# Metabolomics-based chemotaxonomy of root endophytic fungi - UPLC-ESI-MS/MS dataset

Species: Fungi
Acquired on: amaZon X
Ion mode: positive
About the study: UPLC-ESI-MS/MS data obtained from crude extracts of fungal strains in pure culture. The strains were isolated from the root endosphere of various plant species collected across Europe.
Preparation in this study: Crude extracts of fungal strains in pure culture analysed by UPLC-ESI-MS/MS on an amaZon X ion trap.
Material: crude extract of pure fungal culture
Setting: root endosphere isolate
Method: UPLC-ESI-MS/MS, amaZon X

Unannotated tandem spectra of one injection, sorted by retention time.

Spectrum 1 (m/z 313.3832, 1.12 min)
| m/z | rel. int. |
|---|---|
| 109.0240 | 100 |
| 111.1491 | 61 |
| 137.0832 | 22 |
| 148.9908 | 18 |
| 165.0844 | 21 |
| 167.1180 | 39 |
| 185.0157 | 36 |
| 189.0405 | 68 |
| 208.0841 | 19 |
| 219.2407 | 28 |
| 231.1502 | 31 |
| 238.1592 | 24 |
| 239.1830 | 21 |
| 243.1302 | 64 |
| 257.2275 | 48 |
| 266.8040 | 45 |
| 267.2928 | 39 |
| 277.8966 | 19 |
| 295.1074 | 71 |
| 295.9979 | 18 |
| 296.2503 | 23 |
| 297.2488 | 20 |

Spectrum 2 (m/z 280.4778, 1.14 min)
| m/z | rel. int. |
|---|---|
| 121.1408 | 4 |
| 129.9594 | 3 |
| 148.0585 | 2 |
| 150.0141 | 2 |
| 151.0532 | 3 |
| 152.0536 | 3 |
| 153.0788 | 20 |
| 161.0615 | 3 |
| 165.0124 | 2 |
| 168.0730 | 2 |
| 180.0271 | 100 |
| 181.0379 | 5 |
| 182.0761 | 15 |
| 187.1158 | 3 |
| 230.0611 | 3 |
| 231.1675 | 3 |
| 243.1132 | 4 |
| 245.1109 | 11 |
| 249.0417 | 6 |
| 252.1796 | 6 |
| 261.1423 | 9 |
| 265.0014 | 3 |

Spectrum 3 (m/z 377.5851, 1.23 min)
| m/z | rel. int. |
|---|---|
| 143.0463 | 17 |
| 154.9906 | 20 |
| 157.0500 | 50 |
| 159.1239 | 72 |
| 171.0627 | 54 |
| 197.1062 | 83 |
| 212.0531 | 17 |
| 223.0841 | 20 |
| 231.9906 | 22 |
| 251.1125 | 100 |
| 252.1016 | 26 |
| 253.1257 | 33 |
| 254.0636 | 19 |
| 268.1467 | 15 |
| 278.9908 | 26 |
| 293.1959 | 18 |
| 295.0547 | 20 |
| 323.2722 | 15 |
| 329.0427 | 19 |
| 356.1801 | 22 |
| 357.2215 | 17 |
| 360.0586 | 22 |

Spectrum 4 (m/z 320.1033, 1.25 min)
| m/z | rel. int. |
|---|---|
| 102.0841 | 7 |
| 136.0438 | 7 |
| 161.9619 | 11 |
| 189.8866 | 10 |
| 191.0146 | 10 |
| 206.1154 | 7 |
| 221.9752 | 9 |
| 228.9280 | 16 |
| 243.9279 | 14 |
| 261.0735 | 10 |
| 283.0668 | 13 |
| 287.0831 | 14 |
| 288.0462 | 26 |
| 288.3597 | 8 |
| 288.9804 | 9 |
| 290.0457 | 100 |
| 291.0214 | 8 |
| 293.0411 | 9 |
| 300.9321 | 15 |
| 301.2143 | 13 |
| 302.0379 | 20 |
| 303.0822 | 8 |

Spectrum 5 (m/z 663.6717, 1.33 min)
| m/z | rel. int. |
|---|---|
| 233.0530 | 6 |
| 336.1468 | 6 |
| 423.1156 | 5 |
| 449.2604 | 8 |
| 495.2794 | 26 |
| 496.1174 | 5 |
| 496.2841 | 8 |
| 537.2363 | 7 |
| 551.2422 | 97 |
| 552.3531 | 22 |
| 553.3269 | 10 |
| 564.1439 | 5 |
| 573.3596 | 6 |
| 585.9595 | 5 |
| 590.7098 | 5 |
| 600.0010 | 6 |
| 607.3474 | 100 |
| 608.3704 | 32 |
| 618.5222 | 8 |
| 636.9912 | 8 |
| 652.6805 | 6 |
| 656.2100 | 7 |

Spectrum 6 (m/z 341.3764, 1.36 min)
| m/z | rel. int. |
|---|---|
| 109.1479 | 46 |
| 123.0953 | 100 |
| 137.0325 | 42 |
| 159.0811 | 65 |
| 166.9903 | 31 |
| 183.8344 | 32 |
| 208.0844 | 34 |
| 242.0844 | 37 |
| 249.1439 | 41 |
| 279.9929 | 33 |
| 281.2717 | 24 |
| 282.1935 | 25 |
| 284.8977 | 33 |
| 285.3096 | 30 |
| 293.7745 | 26 |
| 299.9598 | 30 |
| 311.1121 | 28 |
| 313.9048 | 30 |
| 321.1158 | 44 |
| 321.8721 | 30 |
| 322.2253 | 59 |
| 322.9738 | 48 |

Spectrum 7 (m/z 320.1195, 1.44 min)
| m/z | rel. int. |
|---|---|
| 113.1156 | 17 |
| 157.0843 | 18 |
| 160.9279 | 11 |
| 161.9630 | 57 |
| 165.1773 | 12 |
| 186.1059 | 14 |
| 189.9601 | 21 |
| 219.9596 | 14 |
| 222.0667 | 16 |
| 237.1468 | 16 |
| 254.9594 | 13 |
| 256.0839 | 18 |
| 272.0373 | 11 |
| 274.9598 | 11 |
| 283.1467 | 12 |
| 287.0016 | 11 |
| 290.0724 | 100 |
| 290.9189 | 27 |
| 300.0980 | 58 |
| 301.2129 | 40 |
| 302.0073 | 17 |
| 304.7323 | 19 |

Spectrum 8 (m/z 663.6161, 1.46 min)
| m/z | rel. int. |
|---|---|
| 334.0859 | 8 |
| 467.2758 | 9 |
| 495.2428 | 22 |
| 496.2093 | 14 |
| 497.2953 | 9 |
| 530.3662 | 6 |
| 532.9431 | 8 |
| 551.0245 | 9 |
| 551.2931 | 63 |
| 551.8358 | 8 |
| 552.2759 | 34 |
| 553.2753 | 6 |
| 565.8032 | 5 |
| 599.8663 | 8 |
| 607.3406 | 100 |
| 607.6301 | 5 |
| 608.2942 | 31 |
| 608.4423 | 5 |
| 615.7026 | 4 |
| 617.7212 | 10 |
| 620.4025 | 5 |
| 643.4592 | 5 |

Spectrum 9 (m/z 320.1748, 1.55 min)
| m/z | rel. int. |
|---|---|
| 123.9592 | 9 |
| 161.9594 | 15 |
| 162.1196 | 5 |
| 190.0818 | 11 |
| 191.0216 | 9 |
| 221.0531 | 8 |
| 221.9701 | 9 |
| 222.1640 | 8 |
| 229.9283 | 6 |
| 277.1472 | 8 |
| 281.8343 | 9 |
| 282.1834 | 5 |
| 287.1749 | 11 |
| 288.2066 | 28 |
| 288.9536 | 7 |
| 289.7187 | 20 |
| 290.0807 | 100 |
| 291.0802 | 32 |
| 300.0379 | 20 |
| 300.2690 | 6 |
| 301.1270 | 13 |
| 318.2738 | 6 |

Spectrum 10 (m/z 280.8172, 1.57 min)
| m/z | rel. int. |
|---|---|
| 120.0759 | 2 |
| 123.1163 | 2 |
| 125.0516 | 2 |
| 147.0689 | 17 |
| 147.9810 | 7 |
| 149.1672 | 3 |
| 153.0037 | 5 |
| 154.0131 | 3 |
| 163.0843 | 3 |
| 165.0491 | 2 |
| 166.0285 | 4 |
| 180.0349 | 100 |
| 181.0124 | 5 |
| 182.0636 | 11 |
| 189.9282 | 2 |
| 207.1064 | 3 |
| 248.1134 | 2 |
| 263.1177 | 4 |

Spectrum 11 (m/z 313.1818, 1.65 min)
| m/z | rel. int. |
|---|---|
| 103.1407 | 71 |
| 107.0287 | 56 |
| 111.1470 | 100 |
| 123.0375 | 43 |
| 128.8659 | 42 |
| 157.1156 | 47 |
| 177.0193 | 34 |
| 177.1741 | 37 |
| 200.1487 | 40 |
| 227.0864 | 45 |
| 231.8668 | 37 |
| 236.9903 | 43 |
| 263.1781 | 34 |
| 277.1155 | 41 |
| 283.1779 | 35 |
| 293.0573 | 35 |
| 294.0216 | 69 |
| 295.1155 | 79 |
| 295.6794 | 46 |
| 296.0593 | 90 |
| 297.0574 | 86 |
| 309.8032 | 72 |

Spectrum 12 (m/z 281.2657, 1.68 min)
| m/z | rel. int. |
|---|---|
| 111.0967 | 4 |
| 137.0719 | 6 |
| 147.0899 | 24 |
| 148.0748 | 7 |
| 148.9754 | 3 |
| 149.1632 | 5 |
| 153.0282 | 10 |
| 154.0839 | 6 |
| 165.1334 | 3 |
| 167.1072 | 5 |
| 178.0042 | 3 |
| 180.0045 | 100 |
| 180.9875 | 14 |
| 182.0048 | 13 |
| 247.1772 | 10 |
| 249.0661 | 4 |
| 252.0719 | 5 |
| 261.0305 | 5 |
| 263.0048 | 4 |
| 263.2073 | 6 |
| 263.9075 | 4 |
| 265.2059 | 11 |

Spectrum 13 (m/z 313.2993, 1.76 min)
| m/z | rel. int. |
|---|---|
| 136.1309 | 35 |
| 145.0843 | 26 |
| 158.0528 | 22 |
| 163.2049 | 26 |
| 180.2081 | 23 |
| 187.0762 | 33 |
| 211.1467 | 29 |
| 215.0219 | 35 |
| 219.2018 | 37 |
| 229.0833 | 57 |
| 238.1471 | 35 |
| 255.1781 | 35 |
| 257.2061 | 100 |
| 267.1393 | 26 |
| 269.1158 | 21 |
| 269.3062 | 39 |
| 278.0842 | 32 |
| 285.1780 | 26 |
| 294.0127 | 30 |
| 295.2018 | 56 |
| 295.9274 | 21 |
| 297.0165 | 54 |

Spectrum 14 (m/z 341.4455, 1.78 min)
| m/z | rel. int. |
|---|---|
| 101.0529 | 31 |
| 123.1231 | 52 |
| 127.1469 | 24 |
| 165.2094 | 33 |
| 206.0217 | 33 |
| 210.0217 | 27 |
| 214.8969 | 48 |
| 226.0849 | 39 |
| 228.0220 | 30 |
| 232.8967 | 42 |
| 238.8345 | 100 |
| 243.2457 | 29 |
| 249.1467 | 43 |
| 281.9278 | 55 |
| 295.3655 | 25 |
| 298.9002 | 50 |
| 300.0217 | 36 |
| 312.1432 | 41 |
| 313.3031 | 33 |
| 315.8980 | 37 |
| 322.0894 | 76 |
| 322.3796 | 38 |

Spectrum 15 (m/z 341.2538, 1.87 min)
| m/z | rel. int. |
|---|---|
| 111.0553 | 45 |
| 117.0796 | 30 |
| 123.1308 | 44 |
| 136.0528 | 52 |
| 143.1158 | 27 |
| 163.0656 | 61 |
| 165.0095 | 62 |
| 177.0841 | 25 |
| 181.0218 | 26 |
| 189.0220 | 32 |
| 221.9907 | 55 |
| 225.9202 | 45 |
| 228.9909 | 26 |
| 237.9906 | 31 |
| 239.1158 | 37 |
| 266.2411 | 72 |
| 267.1995 | 49 |
| 285.1810 | 48 |
| 286.2744 | 100 |
| 298.0026 | 46 |
| 322.1612 | 48 |
| 324.2115 | 45 |

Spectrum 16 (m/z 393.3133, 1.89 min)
| m/z | rel. int. |
|---|---|
| 173.0162 | 21 |
| 209.0746 | 19 |
| 226.0843 | 23 |
| 227.0709 | 35 |
| 251.2030 | 42 |
| 267.0886 | 37 |
| 268.1960 | 79 |
| 269.0436 | 18 |
| 269.2574 | 25 |
| 276.2094 | 17 |
| 291.3039 | 19 |
| 293.2095 | 22 |
| 306.1492 | 20 |
| 331.0844 | 21 |
| 335.0841 | 20 |
| 347.2404 | 16 |
| 349.0535 | 19 |
| 360.0283 | 19 |
| 376.2324 | 100 |
| 376.9796 | 18 |
| 378.1157 | 20 |
| 379.2417 | 17 |

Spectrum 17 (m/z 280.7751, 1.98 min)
| m/z | rel. int. |
|---|---|
| 111.0415 | 4 |
| 119.9218 | 3 |
| 121.0219 | 4 |
| 122.9668 | 5 |
| 147.9776 | 11 |
| 150.1683 | 4 |
| 151.1432 | 4 |
| 153.0143 | 15 |
| 153.9307 | 7 |
| 155.1470 | 3 |
| 161.0707 | 5 |
| 180.0310 | 100 |
| 181.0744 | 9 |
| 182.0576 | 10 |
| 221.1155 | 4 |
| 245.1316 | 4 |
| 250.1157 | 3 |
| 252.0806 | 4 |
| 262.1134 | 9 |
| 262.9761 | 5 |
| 263.2031 | 6 |
| 264.0218 | 4 |

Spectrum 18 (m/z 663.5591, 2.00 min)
| m/z | rel. int. |
|---|---|
| 334.0479 | 6 |
| 367.1862 | 6 |
| 477.1158 | 7 |
| 495.3025 | 27 |
| 496.1902 | 18 |
| 498.9814 | 5 |
| 509.1758 | 6 |
| 551.2679 | 100 |
| 552.2299 | 28 |
| 557.7433 | 8 |
| 599.3343 | 6 |
| 607.2931 | 94 |
| 607.9981 | 8 |
| 608.3509 | 21 |
| 619.1707 | 5 |
| 624.8035 | 7 |
| 626.0238 | 9 |
| 627.1757 | 14 |
| 633.8681 | 10 |
| 644.0375 | 5 |
| 646.6702 | 8 |
| 660.6780 | 8 |

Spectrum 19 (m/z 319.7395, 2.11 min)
| m/z | rel. int. |
|---|---|
| 153.9594 | 8 |
| 162.0416 | 13 |
| 181.0214 | 8 |
| 190.0280 | 17 |
| 193.9902 | 11 |
| 202.9372 | 13 |
| 211.0202 | 33 |
| 213.1156 | 9 |
| 215.0220 | 8 |
| 220.9593 | 10 |
| 248.0844 | 14 |
| 249.0534 | 12 |
| 288.0301 | 12 |
| 290.0509 | 100 |
| 291.2125 | 11 |
| 298.7717 | 7 |
| 299.0325 | 11 |
| 299.9927 | 11 |
| 300.2270 | 13 |
| 301.0477 | 75 |
| 302.1169 | 21 |
| 302.9593 | 12 |

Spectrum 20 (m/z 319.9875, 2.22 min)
| m/z | rel. int. |
|---|---|
| 128.9906 | 7 |
| 161.8923 | 15 |
| 162.9510 | 16 |
| 166.0531 | 7 |
| 190.0858 | 12 |
| 201.0844 | 11 |
| 211.0772 | 13 |
| 211.9595 | 10 |
| 231.0735 | 16 |
| 259.1466 | 8 |
| 260.0530 | 8 |
| 272.1156 | 10 |
| 273.9555 | 12 |
| 275.0532 | 8 |
| 287.0533 | 6 |
| 288.1573 | 12 |
| 290.0893 | 100 |
| 290.9019 | 15 |
| 291.1512 | 9 |
| 301.0957 | 60 |
| 303.1775 | 14 |
| 312.3033 | 6 |

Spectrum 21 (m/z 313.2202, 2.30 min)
| m/z | rel. int. |
|---|---|
| 101.1156 | 16 |
| 114.0531 | 36 |
| 123.0722 | 71 |
| 125.0844 | 24 |
| 135.0838 | 23 |
| 137.0468 | 38 |
| 155.9282 | 29 |
| 184.9903 | 22 |
| 199.9905 | 19 |
| 207.9947 | 23 |
| 214.0530 | 18 |
| 221.0693 | 20 |
| 250.1163 | 58 |
| 253.1161 | 46 |
| 257.1909 | 79 |
| 265.9957 | 50 |
| 267.1875 | 58 |
| 269.0461 | 17 |
| 288.9272 | 16 |
| 293.1707 | 49 |
| 295.2125 | 27 |
| 296.1220 | 100 |

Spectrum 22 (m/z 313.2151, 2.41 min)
| m/z | rel. int. |
|---|---|
| 123.0508 | 32 |
| 137.0553 | 100 |
| 143.0531 | 25 |
| 147.0812 | 29 |
| 151.0843 | 33 |
| 156.9281 | 28 |
| 173.1781 | 30 |
| 188.0790 | 27 |
| 190.0555 | 70 |
| 214.2445 | 39 |
| 215.1781 | 34 |
| 221.2415 | 60 |
| 225.9604 | 26 |
| 227.0451 | 60 |
| 234.9281 | 37 |
| 238.9603 | 37 |
| 253.0188 | 63 |
| 253.9278 | 37 |
| 257.2558 | 67 |
| 295.1550 | 25 |
| 296.0924 | 25 |
| 296.2899 | 64 |

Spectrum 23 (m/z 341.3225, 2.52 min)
| m/z | rel. int. |
|---|---|
| 107.1104 | 26 |
| 109.1397 | 65 |
| 122.9594 | 43 |
| 139.0845 | 65 |
| 163.1157 | 43 |
| 180.1150 | 30 |
| 181.0218 | 24 |
| 193.1779 | 27 |
| 236.0845 | 35 |
| 254.1104 | 32 |
| 260.9908 | 40 |
| 265.2404 | 28 |
| 269.1780 | 50 |
| 275.2717 | 25 |
| 280.2408 | 31 |
| 283.1187 | 44 |
| 284.8030 | 37 |
| 285.1954 | 34 |
| 305.2095 | 47 |
| 312.0929 | 27 |
| 321.8371 | 45 |
| 322.0334 | 100 |

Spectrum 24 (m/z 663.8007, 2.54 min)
| m/z | rel. int. |
|---|---|
| 334.0550 | 6 |
| 439.0536 | 7 |
| 460.9907 | 5 |
| 489.3969 | 5 |
| 495.2841 | 27 |
| 496.3069 | 6 |
| 497.1485 | 6 |
| 549.3047 | 7 |
| 551.2527 | 72 |
| 552.2476 | 23 |
| 552.4601 | 5 |
| 553.3082 | 6 |
| 566.1155 | 7 |
| 600.3674 | 5 |
| 600.9774 | 5 |
| 602.0532 | 5 |
| 607.3081 | 100 |
| 608.2910 | 20 |
| 609.2201 | 7 |
| 613.4932 | 6 |
| 623.8364 | 10 |
| 645.8994 | 9 |

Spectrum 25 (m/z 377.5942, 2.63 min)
| m/z | rel. int. |
|---|---|
| 135.1470 | 22 |
| 157.1072 | 63 |
| 159.0391 | 28 |
| 170.9054 | 24 |
| 171.0998 | 26 |
| 197.0784 | 57 |
| 202.9906 | 26 |
| 211.1049 | 20 |
| 237.1734 | 31 |
| 249.1366 | 31 |
| 251.1306 | 100 |
| 253.1813 | 19 |
| 255.2315 | 23 |
| 278.9913 | 29 |
| 304.9722 | 26 |
| 305.2471 | 19 |
| 305.9280 | 21 |
| 307.0765 | 33 |
| 321.1459 | 18 |
| 342.0533 | 24 |
| 358.1644 | 18 |
| 359.1425 | 21 |

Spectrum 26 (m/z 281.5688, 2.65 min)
| m/z | rel. int. |
|---|---|
| 123.0923 | 3 |
| 135.1017 | 3 |
| 139.0996 | 3 |
| 150.0834 | 8 |
| 151.1024 | 3 |
| 152.9915 | 10 |
| 168.0757 | 5 |
| 170.0426 | 3 |
| 180.0286 | 100 |
| 181.0331 | 13 |
| 182.0409 | 13 |
| 187.0529 | 4 |
| 231.0432 | 4 |
| 233.1423 | 4 |
| 245.0958 | 3 |
| 247.2206 | 18 |
| 249.0184 | 8 |
| 249.1685 | 6 |
| 259.9913 | 3 |
| 262.0750 | 5 |
| 263.1537 | 8 |
| 265.2090 | 13 |

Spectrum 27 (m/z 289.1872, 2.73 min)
| m/z | rel. int. |
|---|---|
| 135.0099 | 15 |
| 183.8970 | 10 |
| 184.9908 | 15 |
| 211.0562 | 52 |
| 212.0534 | 14 |
| 212.9597 | 11 |
| 222.9280 | 20 |
| 224.9964 | 18 |
| 234.8383 | 13 |
| 241.0577 | 30 |
| 243.2092 | 7 |
| 248.8657 | 13 |
| 253.0365 | 46 |
| 259.0828 | 19 |
| 260.0529 | 8 |
| 261.8968 | 9 |
| 268.9642 | 22 |
| 270.0580 | 41 |
| 270.9699 | 100 |
| 271.1504 | 25 |
| 271.3010 | 8 |
| 285.8344 | 10 |

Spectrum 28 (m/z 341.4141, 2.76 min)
| m/z | rel. int. |
|---|---|
| 123.0409 | 23 |
| 133.0217 | 24 |
| 164.8654 | 23 |
| 165.8969 | 37 |
| 187.1789 | 33 |
| 204.1469 | 36 |
| 209.1157 | 30 |
| 216.0530 | 30 |
| 229.2357 | 49 |
| 252.9595 | 63 |
| 268.1520 | 31 |
| 281.0097 | 68 |
| 282.0597 | 32 |
| 285.3301 | 100 |
| 294.0843 | 64 |
| 304.2408 | 29 |
| 313.3656 | 41 |
| 313.8347 | 34 |
| 321.9749 | 52 |
| 322.1851 | 68 |
| 323.1827 | 65 |
| 331.1167 | 58 |

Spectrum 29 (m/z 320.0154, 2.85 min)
| m/z | rel. int. |
|---|---|
| 129.0533 | 5 |
| 162.0166 | 26 |
| 164.9901 | 7 |
| 168.9904 | 5 |
| 177.0842 | 11 |
| 186.0215 | 6 |
| 189.9769 | 16 |
| 210.8346 | 7 |
| 221.9281 | 15 |
| 233.0220 | 6 |
| 244.0848 | 12 |
| 257.0844 | 7 |
| 258.0529 | 9 |
| 261.0222 | 5 |
| 269.1156 | 7 |
| 274.9277 | 4 |
| 283.0975 | 8 |
| 288.0398 | 8 |
| 290.0812 | 100 |
| 291.1284 | 5 |
| 301.0887 | 6 |
| 303.0656 | 9 |

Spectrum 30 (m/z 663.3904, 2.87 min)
| m/z | rel. int. |
|---|---|
| 335.1164 | 6 |
| 336.1910 | 8 |
| 385.0843 | 8 |
| 495.1865 | 17 |
| 533.9282 | 6 |
| 535.0852 | 8 |
| 549.2723 | 7 |
| 550.6818 | 9 |
| 551.2998 | 100 |
| 552.2700 | 38 |
| 552.6030 | 10 |
| 553.1484 | 6 |
| 564.9484 | 10 |
| 587.7726 | 8 |
| 591.3030 | 8 |
| 607.3146 | 72 |
| 608.1561 | 11 |
| 608.3837 | 22 |
| 608.6766 | 14 |
| 626.1813 | 7 |
| 638.0591 | 7 |
| 644.5795 | 7 |

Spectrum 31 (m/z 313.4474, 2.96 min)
| m/z | rel. int. |
|---|---|
| 136.0214 | 25 |
| 145.1539 | 51 |
| 150.0164 | 68 |
| 188.0220 | 32 |
| 203.2406 | 32 |
| 215.1797 | 28 |
| 217.1779 | 26 |
| 225.2722 | 58 |
| 234.9279 | 29 |
| 239.9596 | 42 |
| 241.0527 | 31 |
| 257.1155 | 28 |
| 266.9929 | 47 |
| 269.2094 | 64 |
| 278.2916 | 85 |
| 278.9594 | 29 |
| 284.8523 | 33 |
| 294.1155 | 27 |
| 294.9602 | 80 |
| 296.0380 | 82 |
| 296.3130 | 36 |
| 297.9592 | 100 |

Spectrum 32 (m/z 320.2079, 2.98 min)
| m/z | rel. int. |
|---|---|
| 124.0213 | 16 |
| 142.8967 | 11 |
| 153.0212 | 8 |
| 160.9593 | 8 |
| 169.9909 | 8 |
| 174.0531 | 9 |
| 184.0845 | 14 |
| 198.1781 | 8 |
| 215.1155 | 11 |
| 220.9596 | 16 |
| 285.9607 | 26 |
| 289.1733 | 20 |
| 289.7731 | 8 |
| 290.0880 | 100 |
| 290.9700 | 32 |
| 301.1740 | 11 |
| 301.8396 | 9 |
| 302.0451 | 17 |
| 303.0353 | 19 |
| 307.1164 | 11 |
| 315.8850 | 23 |
| 317.8655 | 20 |

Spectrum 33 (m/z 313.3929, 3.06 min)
| m/z | rel. int. |
|---|---|
| 100.1325 | 75 |
| 101.0218 | 40 |
| 146.9401 | 60 |
| 177.0864 | 68 |
| 181.0529 | 61 |
| 206.1024 | 51 |
| 207.9590 | 23 |
| 212.2714 | 47 |
| 224.0747 | 29 |
| 225.0536 | 28 |
| 226.0530 | 31 |
| 237.9906 | 21 |
| 239.1498 | 58 |
| 253.0594 | 32 |
| 254.0256 | 24 |
| 256.0217 | 20 |
| 259.1465 | 32 |
| 266.0159 | 23 |
| 277.1468 | 51 |
| 295.0565 | 100 |
| 296.1198 | 31 |
| 309.1142 | 43 |

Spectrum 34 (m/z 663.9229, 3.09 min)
| m/z | rel. int. |
|---|---|
| 335.1544 | 6 |
| 367.2939 | 6 |
| 384.8974 | 5 |
| 413.3030 | 8 |
| 440.3342 | 5 |
| 495.1631 | 18 |
| 497.2864 | 12 |
| 520.0844 | 6 |
| 542.8676 | 10 |
| 551.2563 | 74 |
| 551.7285 | 7 |
| 552.3027 | 18 |
| 553.3062 | 11 |
| 567.0538 | 5 |
| 600.1340 | 5 |
| 604.9618 | 6 |
| 606.7409 | 7 |
| 607.3297 | 100 |
| 608.2484 | 17 |
| 608.4146 | 9 |
| 616.7717 | 6 |
| 644.9748 | 7 |

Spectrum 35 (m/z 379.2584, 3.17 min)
| m/z | rel. int. |
|---|---|
| 144.9593 | 26 |
| 159.1207 | 32 |
| 171.1264 | 26 |
| 185.9664 | 24 |
| 199.1005 | 24 |
| 200.0695 | 37 |
| 227.1716 | 26 |
| 240.9962 | 27 |
| 251.0352 | 21 |
| 252.1603 | 53 |
| 253.1324 | 100 |
| 254.1285 | 40 |
| 271.2090 | 30 |
| 283.1782 | 21 |
| 284.1781 | 21 |
| 293.3454 | 47 |
| 318.0340 | 44 |
| 331.9592 | 32 |
| 351.3656 | 22 |
| 361.0302 | 34 |
| 362.1274 | 25 |
| 363.3664 | 25 |

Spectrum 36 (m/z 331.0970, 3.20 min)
| m/z | rel. int. |
|---|---|
| 148.9463 | 4 |
| 165.0843 | 3 |
| 169.0469 | 7 |
| 172.2096 | 4 |
| 183.0844 | 3 |
| 187.0106 | 4 |
| 199.0664 | 7 |
| 219.0950 | 7 |
| 225.9279 | 3 |
| 239.0220 | 3 |
| 254.1468 | 2 |
| 256.1130 | 3 |
| 267.0941 | 10 |
| 277.0846 | 3 |
| 285.1770 | 4 |
| 297.0840 | 3 |
| 311.1605 | 23 |
| 312.1154 | 5 |
| 313.1589 | 100 |
| 313.3536 | 23 |
| 314.0775 | 19 |
| 315.1155 | 2 |

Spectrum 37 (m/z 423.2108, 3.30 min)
| m/z | rel. int. |
|---|---|
| 235.1266 | 22 |
| 278.1052 | 25 |
| 319.8980 | 22 |
| 323.0843 | 38 |
| 326.2095 | 24 |
| 331.2718 | 20 |
| 333.1162 | 22 |
| 363.8407 | 29 |
| 375.0845 | 20 |
| 380.2328 | 22 |
| 389.9913 | 27 |
| 393.0531 | 22 |
| 398.3657 | 27 |
| 404.1574 | 100 |
| 405.1370 | 70 |
| 406.1344 | 66 |
| 406.3130 | 20 |
| 406.9336 | 24 |
| 407.2071 | 41 |
| 409.9597 | 23 |
| 410.2763 | 20 |
| 413.7101 | 22 |

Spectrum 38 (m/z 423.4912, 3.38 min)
| m/z | rel. int. |
|---|---|
| 167.0219 | 23 |
| 198.9912 | 22 |
| 199.9287 | 22 |
| 242.0845 | 30 |
| 280.1472 | 21 |
| 310.0930 | 23 |
| 310.9608 | 24 |
| 317.0847 | 29 |
| 342.0538 | 32 |
| 365.1781 | 23 |
| 376.9612 | 37 |
| 384.0220 | 30 |
| 391.0512 | 21 |
| 392.0420 | 30 |
| 393.6754 | 27 |
| 395.8343 | 36 |
| 401.8032 | 25 |
| 404.0842 | 65 |
| 405.1337 | 100 |
| 406.1386 | 37 |
| 407.0032 | 33 |
| 407.1924 | 21 |

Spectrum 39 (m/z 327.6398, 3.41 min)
| m/z | rel. int. |
|---|---|
| 133.0777 | 24 |
| 150.0019 | 87 |
| 157.0418 | 33 |
| 177.0939 | 74 |
| 182.1445 | 23 |
| 190.9662 | 29 |
| 195.0219 | 36 |
| 219.1156 | 27 |
| 224.8972 | 20 |
| 247.9906 | 21 |
| 253.1142 | 31 |
| 256.8972 | 23 |
| 265.0219 | 55 |
| 282.9808 | 24 |
| 283.2352 | 50 |
| 285.0156 | 43 |
| 286.1469 | 28 |
| 308.0255 | 42 |
| 309.0341 | 94 |
| 310.1069 | 53 |
| 311.1051 | 100 |
| 311.3772 | 31 |

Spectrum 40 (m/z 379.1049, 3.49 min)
| m/z | rel. int. |
|---|---|
| 156.9834 | 54 |
| 171.0900 | 37 |
| 194.9282 | 24 |
| 197.1533 | 38 |
| 227.1034 | 36 |
| 242.9197 | 30 |
| 251.0749 | 33 |
| 253.1236 | 31 |
| 269.2336 | 35 |
| 270.9281 | 23 |
| 274.1166 | 31 |
| 279.1274 | 26 |
| 289.9594 | 31 |
| 301.9281 | 27 |
| 304.0839 | 27 |
| 313.0560 | 39 |
| 317.0537 | 23 |
| 337.1472 | 36 |
| 347.0770 | 46 |
| 360.1073 | 27 |
| 361.0222 | 47 |
| 362.1020 | 100 |

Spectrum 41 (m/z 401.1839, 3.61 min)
| m/z | rel. int. |
|---|---|
| 133.0616 | 100 |
| 145.0255 | 48 |
| 163.1004 | 24 |
| 175.0083 | 27 |
| 177.0229 | 43 |
| 189.1332 | 33 |
| 194.8294 | 19 |
| 195.1349 | 45 |
| 207.1521 | 67 |
| 213.9784 | 31 |
| 215.2308 | 22 |
| 239.1309 | 50 |
| 251.0079 | 64 |
| 295.1290 | 35 |
| 313.1605 | 93 |
| 340.1168 | 19 |
| 357.1176 | 29 |
| 366.2260 | 25 |
| 381.1246 | 53 |
| 382.0804 | 46 |
| 383.1809 | 26 |
| 384.1048 | 20 |

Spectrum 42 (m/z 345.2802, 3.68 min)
| m/z | rel. int. |
|---|---|
| 169.0736 | 20 |
| 170.0255 | 3 |
| 313.0762 | 100 |
| 314.0753 | 17 |
| 327.1084 | 8 |

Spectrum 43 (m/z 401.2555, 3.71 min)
| m/z | rel. int. |
|---|---|
| 133.0037 | 100 |
| 145.0849 | 75 |
| 163.1582 | 20 |
| 177.0964 | 48 |
| 189.0725 | 52 |
| 195.1114 | 26 |
| 207.0159 | 31 |
| 215.1142 | 18 |
| 243.0634 | 13 |
| 251.0377 | 25 |
| 270.0531 | 10 |
| 295.0501 | 26 |
| 304.1477 | 12 |
| 313.1256 | 39 |
| 319.3656 | 13 |
| 339.1244 | 22 |
| 357.1891 | 24 |
| 369.1482 | 11 |
| 383.0661 | 34 |
| 383.2721 | 20 |
| 384.1106 | 28 |
| 385.0930 | 11 |

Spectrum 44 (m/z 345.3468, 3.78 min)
| m/z | rel. int. |
|---|---|
| 169.0579 | 12 |
| 244.1179 | 3 |
| 313.0648 | 100 |
| 314.0936 | 26 |
| 326.1605 | 2 |
| 327.1153 | 10 |
| 328.1165 | 7 |

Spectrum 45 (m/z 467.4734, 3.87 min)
| m/z | rel. int. |
|---|---|
| 211.1682 | 24 |
| 215.0728 | 17 |
| 286.1464 | 17 |
| 335.1260 | 17 |
| 336.8448 | 19 |
| 368.3654 | 19 |
| 371.0219 | 17 |
| 388.0334 | 19 |
| 394.1001 | 24 |
| 405.1309 | 54 |
| 422.2054 | 19 |
| 423.1624 | 100 |
| 424.2002 | 46 |
| 431.1160 | 43 |
| 432.0470 | 19 |
| 439.0702 | 32 |
| 441.0846 | 21 |
| 448.1742 | 55 |
| 449.0210 | 31 |
| 449.2747 | 16 |
| 450.1352 | 58 |
| 451.1845 | 48 |

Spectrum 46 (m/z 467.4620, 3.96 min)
| m/z | rel. int. |
|---|---|
| 173.0535 | 57 |
| 293.1104 | 29 |
| 317.0935 | 28 |
| 328.1969 | 26 |
| 334.0771 | 24 |
| 336.0638 | 26 |
| 361.2559 | 33 |
| 364.9593 | 32 |
| 367.1155 | 34 |
| 404.0469 | 26 |
| 405.1306 | 23 |
| 420.8718 | 23 |
| 423.1369 | 100 |
| 431.1802 | 52 |
| 448.0104 | 30 |
| 448.4593 | 45 |
| 448.7523 | 51 |
| 449.1485 | 80 |
| 450.2580 | 33 |
| 451.2335 | 29 |
| 456.8345 | 23 |
| 457.0891 | 30 |

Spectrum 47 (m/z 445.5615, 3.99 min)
| m/z | rel. int. |
|---|---|
| 133.0453 | 69 |
| 145.0786 | 36 |
| 163.0392 | 14 |
| 177.0405 | 40 |
| 189.0702 | 44 |
| 195.1136 | 17 |
| 215.0454 | 20 |
| 222.1161 | 14 |
| 233.0406 | 16 |
| 239.1165 | 45 |
| 251.1292 | 39 |
| 283.0601 | 15 |
| 295.1271 | 34 |
| 336.1047 | 14 |
| 339.1833 | 39 |
| 357.0575 | 14 |
| 401.1736 | 51 |
| 411.1204 | 13 |
| 426.2492 | 69 |
| 427.2051 | 63 |
| 428.2489 | 100 |
| 429.0645 | 27 |

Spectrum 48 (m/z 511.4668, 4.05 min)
| m/z | rel. int. |
|---|---|
| 227.1782 | 11 |
| 264.0533 | 12 |
| 267.0846 | 15 |
| 289.1158 | 15 |
| 295.9599 | 13 |
| 300.9592 | 24 |
| 304.9904 | 17 |
| 362.0844 | 12 |
| 379.0219 | 19 |
| 406.2522 | 21 |
| 449.1916 | 66 |
| 451.0228 | 31 |
| 464.1783 | 13 |
| 467.1554 | 100 |
| 467.2983 | 31 |
| 468.2262 | 43 |
| 477.2099 | 18 |
| 480.1657 | 16 |
| 491.8344 | 19 |
| 492.1792 | 23 |
| 496.1014 | 17 |
| 508.3036 | 12 |

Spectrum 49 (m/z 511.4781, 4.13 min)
| m/z | rel. int. |
|---|---|
| 196.8977 | 16 |
| 226.0843 | 11 |
| 267.0512 | 14 |
| 273.0533 | 12 |
| 316.9494 | 11 |
| 335.2403 | 17 |
| 346.1155 | 12 |
| 361.0099 | 11 |
| 379.1739 | 30 |
| 388.1467 | 11 |
| 405.2101 | 19 |
| 422.2404 | 13 |
| 459.0219 | 12 |
| 464.0486 | 13 |
| 467.2040 | 100 |
| 473.9285 | 10 |
| 476.3692 | 13 |
| 492.0547 | 15 |
| 492.2905 | 14 |
| 493.2330 | 37 |
| 494.3126 | 34 |
| 495.1847 | 17 |

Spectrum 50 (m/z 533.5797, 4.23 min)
| m/z | rel. int. |
|---|---|
| 177.0803 | 36 |
| 188.9790 | 24 |
| 190.8730 | 8 |
| 206.9949 | 11 |
| 215.0415 | 28 |
| 221.0772 | 24 |
| 233.0543 | 10 |
| 239.0090 | 14 |
| 251.1247 | 18 |
| 265.0337 | 12 |
| 283.0902 | 13 |
| 295.1567 | 29 |
| 339.1765 | 21 |
| 383.2210 | 24 |
| 401.2101 | 12 |
| 402.1958 | 8 |
| 427.1405 | 18 |
| 445.2564 | 42 |
| 446.2014 | 16 |
| 489.2280 | 100 |
| 490.1255 | 9 |
| 515.2212 | 25 |

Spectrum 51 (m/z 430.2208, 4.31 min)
| m/z | rel. int. |
|---|---|
| 153.9605 | 35 |
| 165.1155 | 11 |
| 195.1181 | 23 |
| 204.1780 | 12 |
| 209.0984 | 22 |
| 220.1471 | 11 |
| 225.1526 | 20 |
| 228.1781 | 21 |
| 232.9420 | 15 |
| 233.2460 | 12 |
| 234.1359 | 55 |
| 267.0651 | 27 |
| 310.1241 | 25 |
| 334.1156 | 13 |
| 359.2116 | 18 |
| 386.3087 | 14 |
| 394.2794 | 17 |
| 398.2749 | 94 |
| 410.1743 | 17 |
| 412.2628 | 63 |
| 413.2715 | 37 |
| 428.2979 | 100 |

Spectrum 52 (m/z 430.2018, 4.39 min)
| m/z | rel. int. |
|---|---|
| 394.2984 | 3 |
| 398.2736 | 4 |
| 411.2717 | 3 |
| 412.2838 | 100 |
| 413.2954 | 31 |
| 428.3325 | 12 |

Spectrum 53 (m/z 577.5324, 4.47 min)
| m/z | rel. int. |
|---|---|
| 177.0489 | 72 |
| 215.0636 | 66 |
| 239.0903 | 74 |
| 251.1325 | 43 |
| 283.1671 | 100 |
| 327.1784 | 66 |
| 339.1335 | 55 |
| 383.2187 | 52 |
| 384.1693 | 23 |
| 414.1901 | 61 |
| 414.3836 | 52 |
| 415.3550 | 27 |
| 427.2394 | 47 |
| 461.3108 | 33 |
| 479.9221 | 25 |
| 489.2214 | 92 |
| 489.4908 | 32 |
| 491.1755 | 23 |
| 513.2110 | 31 |
| 533.2826 | 70 |
| 558.9465 | 24 |
| 561.1470 | 39 |

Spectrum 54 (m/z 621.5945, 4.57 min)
| m/z | rel. int. |
|---|---|
| 176.9567 | 26 |
| 189.0601 | 42 |
| 195.0609 | 33 |
| 215.0667 | 35 |
| 239.0225 | 52 |
| 283.0618 | 21 |
| 327.1165 | 34 |
| 339.0840 | 29 |
| 339.2906 | 25 |
| 353.2840 | 27 |
| 378.2758 | 29 |
| 383.1508 | 25 |
| 384.1847 | 37 |
| 397.0912 | 22 |
| 398.0857 | 21 |
| 470.9987 | 54 |
| 471.2433 | 29 |
| 533.2693 | 100 |
| 558.1489 | 22 |
| 559.1832 | 26 |
| 577.1768 | 81 |
| 603.2001 | 72 |

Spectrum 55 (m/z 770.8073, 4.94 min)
| m/z | rel. int. |
|---|---|
| 326.9844 | 2 |
| 483.9182 | 3 |
| 511.4314 | 3 |
| 526.1720 | 2 |
| 527.1790 | 27 |
| 528.0469 | 8 |
| 529.0499 | 10 |
| 539.9006 | 3 |
| 540.0475 | 2 |
| 559.2314 | 4 |
| 621.2195 | 2 |
| 640.4258 | 3 |
| 648.3956 | 2 |
| 671.1823 | 2 |
| 674.8524 | 3 |
| 733.1124 | 5 |
| 734.1862 | 3 |
| 737.1603 | 3 |
| 737.4888 | 3 |
| 751.2206 | 4 |
| 753.3350 | 100 |
| 754.3040 | 18 |

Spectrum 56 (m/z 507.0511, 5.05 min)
| m/z | rel. int. |
|---|---|
| 265.0298 | 100 |
| 266.0208 | 10 |
| 445.1631 | 2 |
| 487.3493 | 4 |
| 488.0483 | 4 |
| 489.2221 | 24 |
| 490.2487 | 7 |

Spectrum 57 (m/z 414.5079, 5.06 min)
| m/z | rel. int. |
|---|---|
| 127.9905 | 22 |
| 142.0623 | 28 |
| 145.1429 | 48 |
| 157.0697 | 17 |
| 163.9591 | 20 |
| 168.0628 | 20 |
| 171.1416 | 19 |
| 182.9327 | 27 |
| 197.1468 | 25 |
| 206.2013 | 19 |
| 209.0504 | 22 |
| 249.8978 | 20 |
| 262.0842 | 18 |
| 296.0844 | 25 |
| 301.0843 | 17 |
| 303.0465 | 17 |
| 337.1784 | 20 |
| 395.1202 | 17 |
| 396.2232 | 100 |
| 397.2276 | 45 |
| 398.2880 | 27 |
| 399.2998 | 71 |

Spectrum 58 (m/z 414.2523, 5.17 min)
| m/z | rel. int. |
|---|---|
| 126.1400 | 5 |
| 141.0480 | 3 |
| 145.0705 | 5 |
| 155.1348 | 4 |
| 157.0528 | 5 |
| 159.0429 | 3 |
| 171.0896 | 3 |
| 178.0136 | 3 |
| 181.0728 | 3 |
| 197.0514 | 4 |
| 199.2014 | 3 |
| 342.3158 | 3 |
| 343.2487 | 18 |
| 344.2310 | 6 |
| 394.2815 | 10 |
| 395.2171 | 9 |
| 396.2961 | 39 |
| 397.2540 | 12 |
| 398.2699 | 23 |
| 399.2933 | 15 |
| 410.2766 | 10 |
| 412.2637 | 100 |

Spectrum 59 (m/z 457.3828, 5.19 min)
| m/z | rel. int. |
|---|---|
| 244.0543 | 4 |
| 282.1521 | 4 |
| 295.1005 | 2 |
| 327.1808 | 3 |
| 362.1379 | 2 |
| 397.1698 | 3 |
| 400.2672 | 4 |
| 401.2315 | 2 |
| 410.2881 | 4 |
| 412.2182 | 4 |
| 420.2245 | 5 |
| 421.2600 | 2 |
| 422.2698 | 4 |
| 424.1608 | 2 |
| 427.2844 | 2 |
| 437.2070 | 4 |
| 438.2541 | 100 |
| 439.2493 | 33 |
| 440.2818 | 18 |
| 441.2245 | 2 |

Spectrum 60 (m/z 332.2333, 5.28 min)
| m/z | rel. int. |
|---|---|
| 209.8968 | 10 |
| 215.2093 | 6 |
| 225.1505 | 7 |
| 229.0574 | 100 |
| 229.9602 | 6 |
| 230.1828 | 8 |
| 265.0842 | 10 |
| 269.1005 | 7 |
| 270.9789 | 5 |
| 272.1064 | 6 |
| 282.1782 | 6 |
| 285.0582 | 7 |
| 286.1407 | 6 |
| 290.0399 | 15 |
| 295.1163 | 10 |
| 296.1820 | 5 |
| 299.8969 | 6 |
| 301.1337 | 9 |
| 312.0988 | 13 |
| 313.1379 | 31 |
| 314.1211 | 22 |
| 315.1304 | 16 |
